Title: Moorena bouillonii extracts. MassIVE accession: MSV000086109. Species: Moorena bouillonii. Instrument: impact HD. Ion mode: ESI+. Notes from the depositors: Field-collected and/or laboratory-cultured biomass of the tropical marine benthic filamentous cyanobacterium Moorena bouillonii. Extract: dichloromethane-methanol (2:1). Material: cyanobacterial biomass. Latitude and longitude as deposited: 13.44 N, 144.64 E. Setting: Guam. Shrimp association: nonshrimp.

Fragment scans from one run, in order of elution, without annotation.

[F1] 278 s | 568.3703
M/Z|relative abundance
532.3953|100
446.3211|54
533.3981|40
529.4059|24
292.1396|22
528.4022|19
447.3224|15
530.3753|15
442.3240|9
346.1874|6

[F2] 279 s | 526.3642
M/Z|relative abundance
297.1864|100
492.3553|50
105.0409|46
135.0555|41
119.0591|36
304.2513|31
299.1858|29
261.2090|26
298.1909|22
109.0367|18

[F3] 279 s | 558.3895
M/Z|relative abundance
327.2348|100
292.1385|80
329.2303|32
293.1446|27
328.2392|22
206.0593|19
170.1318|16
196.1143|16
180.0822|14
153.1046|14

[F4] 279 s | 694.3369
M/Z|relative abundance
694.3365|100
389.1854|47
328.1210|37
306.1394|7
390.1918|7
131.0244|7
241.1258|7
329.1231|4
311.2845|3
116.0447|2

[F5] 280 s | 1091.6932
M/Z|relative abundance
326.1971|100
213.1046|34
294.1698|34
144.0408|21
327.2023|20
580.3760|18
181.0761|18
544.3969|17
142.0630|16
211.1283|13

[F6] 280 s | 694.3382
M/Z|relative abundance
694.3365|100
389.1858|50
328.1204|37
131.0234|13
390.1863|12
329.1236|9
306.1366|7
241.1258|6
581.2378|2
307.1407|2

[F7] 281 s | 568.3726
M/Z|relative abundance
532.3945|100
292.1390|71
446.3197|46
533.3991|34
529.4020|21
293.1434|17
528.3969|15
530.3873|11
206.0584|10
447.3194|9

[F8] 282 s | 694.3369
M/Z|relative abundance
694.3357|100
389.1863|64
328.1207|39
131.0239|14
390.1894|12
329.1239|10
306.1387|10
581.2424|8
637.3046|7
241.1264|4

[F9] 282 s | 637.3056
M/Z|relative abundance
581.2413|100
525.1771|40
582.2452|36
393.0791|32
637.3062|31
337.0138|29
526.1803|12
469.1151|8
551.2628|8
147.0927|7

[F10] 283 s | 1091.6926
M/Z|relative abundance
326.1970|100
213.1038|41
294.1682|37
142.0614|25
327.2002|22
580.3677|18
528.4015|14
185.1071|13
564.3788|13
144.0423|12

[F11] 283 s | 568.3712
M/Z|relative abundance
292.1389|100
532.3955|98
529.4027|92
528.4008|70
442.3270|38
446.3202|36
533.3980|31
443.3255|31
530.4075|20
206.0606|15

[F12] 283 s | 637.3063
M/Z|relative abundance
581.2418|100
525.1771|39
337.0139|35
582.2438|33
393.0789|32
637.3049|29
526.1819|14
469.1145|9
147.0931|8
583.2493|6

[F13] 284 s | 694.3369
M/Z|relative abundance
694.3361|100
389.1854|42
328.1199|33
581.2420|29
637.3049|25
390.1888|12
131.0237|9
329.1245|9
638.3074|8
582.2448|7

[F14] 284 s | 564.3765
M/Z|relative abundance
528.3997|100
529.4023|37
442.3236|32
443.3297|9
530.4050|6
292.1405|6
153.1042|4
532.3945|3
170.1328|3
289.1536|3

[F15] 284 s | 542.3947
M/Z|relative abundance
259.2274|100
492.3550|75
119.0589|74
295.2067|61
170.1320|38
327.2331|36
135.0551|35
153.1036|32
105.0407|32
107.0563|31

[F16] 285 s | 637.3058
M/Z|relative abundance
581.2416|100
525.1768|43
393.0789|40
337.0140|40
582.2448|34
637.3054|27
526.1807|12
469.1122|10
147.0933|10
583.2482|7

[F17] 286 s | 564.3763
M/Z|relative abundance
528.4002|100
442.3237|39
529.4039|33
443.3264|11
292.1407|7
530.4090|6
153.1046|6
170.1326|4
84.0492|3
109.0731|3

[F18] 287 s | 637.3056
M/Z|relative abundance
581.2425|100
525.1782|39
337.0138|37
393.0795|37
582.2450|34
637.3049|28
526.1802|12
469.1136|9
583.2488|8
394.0818|7

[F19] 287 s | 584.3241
M/Z|relative abundance
512.3679|100
426.2921|35
513.3716|30
427.2960|9
548.3447|6
302.1605|6
514.3726|5

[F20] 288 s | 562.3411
M/Z|relative abundance
528.3995|100
442.3240|37
529.4023|21
153.1041|14
170.1310|7
443.3263|7
562.3390|6
508.3521|6
223.1879|6
303.2194|4

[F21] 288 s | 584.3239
M/Z|relative abundance
512.3679|100
426.2921|41
513.3709|33
427.2951|10
302.1605|7
514.3738|5
548.3450|5
546.4077|2

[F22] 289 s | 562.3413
M/Z|relative abundance
528.3999|100
442.3243|31
529.4036|24
153.1048|10
443.3275|7
170.1322|6
562.3401|4
508.3531|4
84.0490|4
530.4066|3

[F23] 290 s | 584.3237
M/Z|relative abundance
512.3677|100
426.2926|36
513.3723|35
427.2950|10
546.4124|8
302.1607|7
548.3462|6
514.3751|6
460.3361|4
320.1715|3

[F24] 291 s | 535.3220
M/Z|relative abundance
535.3206|100
517.3102|64
383.2480|47
533.2518|34
355.0595|27
379.1642|26
515.2437|24
384.2516|24
284.9968|22
518.3132|20

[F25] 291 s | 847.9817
M/Z|relative abundance
156.0786|100
243.1552|71
100.0828|43
182.0969|39
128.0821|35
847.9821|32
201.1034|26
213.1434|25
116.0425|23
726.4026|22

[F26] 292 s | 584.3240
M/Z|relative abundance
512.3679|100
426.2920|35
513.3710|31
546.4098|15
302.1616|12
427.2961|10
320.1732|7
581.2748|7
549.2470|6
460.3343|6

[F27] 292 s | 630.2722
M/Z|relative abundance
512.3682|100
513.3717|35
426.2924|34
427.2943|10
514.3743|5
548.3455|5
302.1618|5
216.0837|2
550.3458|2

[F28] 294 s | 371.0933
M/Z|relative abundance
284.9970|100
266.9846|43
73.0134|33
299.0504|30
268.9671|28
286.9944|21
281.0388|16
285.9963|14
167.0348|13
300.0490|12

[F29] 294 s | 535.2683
M/Z|relative abundance
535.2677|100
355.0609|46
284.9973|35
517.3116|26
299.0495|25
383.2477|23
223.0465|21
225.0260|21
356.0610|12
496.3719|11

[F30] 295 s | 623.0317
M/Z|relative abundance
623.0318|100
540.0040|86
477.9854|33
558.0145|28
475.9899|21
393.9637|21
455.9830|18
413.9697|14
415.9672|12
331.9438|10
